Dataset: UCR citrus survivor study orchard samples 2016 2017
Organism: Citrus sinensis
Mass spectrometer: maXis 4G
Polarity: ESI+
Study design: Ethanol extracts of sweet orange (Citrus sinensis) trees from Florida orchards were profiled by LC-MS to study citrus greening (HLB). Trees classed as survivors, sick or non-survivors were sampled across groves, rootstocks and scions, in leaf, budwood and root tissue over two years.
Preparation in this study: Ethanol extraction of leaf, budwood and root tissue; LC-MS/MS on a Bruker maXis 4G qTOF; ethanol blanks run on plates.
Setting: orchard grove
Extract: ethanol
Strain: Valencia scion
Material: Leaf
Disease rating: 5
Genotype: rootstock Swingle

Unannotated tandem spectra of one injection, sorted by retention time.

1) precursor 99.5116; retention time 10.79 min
m/z 97.010 ... 100; 92.942 ... 31; 88.004 ... 30; 74.937 ... 16

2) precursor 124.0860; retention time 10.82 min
m/z 124.085 ... 100; 116.971 ... 2; 102.970 ... 2

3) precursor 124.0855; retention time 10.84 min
m/z 124.086 ... 100; 116.971 ... 6; 88.023 ... 2; 115.965 ... 2

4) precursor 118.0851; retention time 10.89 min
m/z 118.085 ... 100; 95.947 ... 8

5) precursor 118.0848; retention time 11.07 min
m/z 118.085 ... 100; 95.031 ... 5; 93.944 ... 5; 105.016 ... 5; 94.922 ... 4

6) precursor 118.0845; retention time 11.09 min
m/z 118.086 ... 100; 104.935 ... 4; 76.933 ... 3

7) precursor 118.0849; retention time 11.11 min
m/z 118.084 ... 100; 108.958 ... 4; 76.934 ... 4; 93.947 ... 4; 94.940 ... 3

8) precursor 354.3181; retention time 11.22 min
m/z 354.317 ... 100; 331.303 ... 39; 131.089 ... 24; 330.876 ... 17; 187.921 ... 14; 102.942 ... 11; 89.043 ... 10; 132.089 ... 10; 97.101 ... 10; 187.883 ... 10

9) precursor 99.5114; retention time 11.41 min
m/z 88.004 ... 100; 97.008 ... 98; 97.025 ... 17; 97.087 ... 9

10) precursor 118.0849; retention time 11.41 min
m/z 118.084 ... 100; 107.019 ... 18

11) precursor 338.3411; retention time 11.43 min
m/z 338.337 ... 100; 313.869 ... 14; 79.054 ... 14; 331.138 ... 13; 121.102 ... 11; 109.098 ... 9; 315.866 ... 9; 303.306 ... 9; 317.928 ... 9; 321.306 ... 9

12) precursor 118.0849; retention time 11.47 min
m/z 118.085 ... 100; 116.970 ... 16; 117.956 ... 9; 117.072 ... 4; 117.979 ... 1

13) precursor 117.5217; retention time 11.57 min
m/z 94.942 ... 100

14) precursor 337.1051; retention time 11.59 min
m/z 337.102 ... 100; 175.061 ... 19; 302.804 ... 18; 294.877 ... 17; 311.885 ... 16; 117.940 ... 14; 273.878 ... 13; 282.841 ... 13; 212.199 ... 12; 302.878 ... 9

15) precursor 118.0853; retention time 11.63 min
m/z 118.086 ... 100; 116.968 ... 20; 117.958 ... 15; 118.124 ... 10; 117.065 ... 8; 117.976 ... 7

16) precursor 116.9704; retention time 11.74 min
m/z 116.971 ... 100; 92.946 ... 50; 104.942 ... 17; 74.934 ... 16; 76.932 ... 10; 110.957 ... 10

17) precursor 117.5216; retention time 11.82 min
m/z 94.944 ... 100; 104.938 ... 31

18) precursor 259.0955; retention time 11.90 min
m/z 259.093 ... 100; 243.064 ... 15; 229.050 ... 14; 189.056 ... 9; 205.049 ... 8; 233.901 ... 6; 199.109 ... 6; 203.030 ... 5; 213.064 ... 5; 170.071 ... 5

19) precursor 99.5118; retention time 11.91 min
m/z 97.009 ... 100; 74.936 ... 16; 97.115 ... 16; 98.005 ... 11

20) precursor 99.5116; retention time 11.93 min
m/z 88.004 ... 100; 97.009 ... 69; 78.998 ... 31; 74.935 ... 22

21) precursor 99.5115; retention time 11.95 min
m/z 97.009 ... 100; 83.023 ... 22; 88.983 ... 20; 97.981 ... 17

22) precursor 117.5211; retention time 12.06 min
m/z 117.957 ... 100; 116.967 ... 53; 117.975 ... 29; 117.933 ... 27; 117.111 ... 25

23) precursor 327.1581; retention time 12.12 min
m/z 261.895 ... 100; 327.155 ... 64; 263.895 ... 32; 243.885 ... 26; 193.871 ... 22; 271.098 ... 19; 158.961 ... 14; 284.902 ... 14; 297.040 ... 14; 129.890 ... 13

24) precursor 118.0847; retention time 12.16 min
m/z 118.086 ... 100; 94.945 ... 4; 92.938 ... 4; 107.005 ... 3

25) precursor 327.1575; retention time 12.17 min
m/z 261.893 ... 100; 279.905 ... 63; 251.909 ... 36; 285.906 ... 33; 284.910 ... 29; 243.879 ... 27; 158.958 ... 23; 192.870 ... 21; 262.889 ... 18; 245.881 ... 18

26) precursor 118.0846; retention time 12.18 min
m/z 118.085 ... 100; 88.004 ... 6; 113.019 ... 6; 94.939 ... 5; 115.963 ... 3

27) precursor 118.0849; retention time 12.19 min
m/z 118.084 ... 100; 105.963 ... 8; 113.953 ... 4; 77.932 ... 3

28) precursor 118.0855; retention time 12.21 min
m/z 118.084 ... 100; 76.930 ... 11; 94.941 ... 10; 91.051 ... 6; 115.967 ... 4; 112.951 ... 3

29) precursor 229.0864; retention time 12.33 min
m/z 214.064 ... 100; 184.892 ... 47; 148.087 ... 39; 144.014 ... 38; 159.046 ... 38; 80.946 ... 35; 159.981 ... 33; 211.071 ... 32; 115.963 ... 30; 163.968 ... 30

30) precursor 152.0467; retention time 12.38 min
m/z 152.046 ... 100; 124.085 ... 22; 133.929 ... 11; 111.091 ... 10; 123.078 ... 9; 82.942 ... 8; 134.082 ... 7
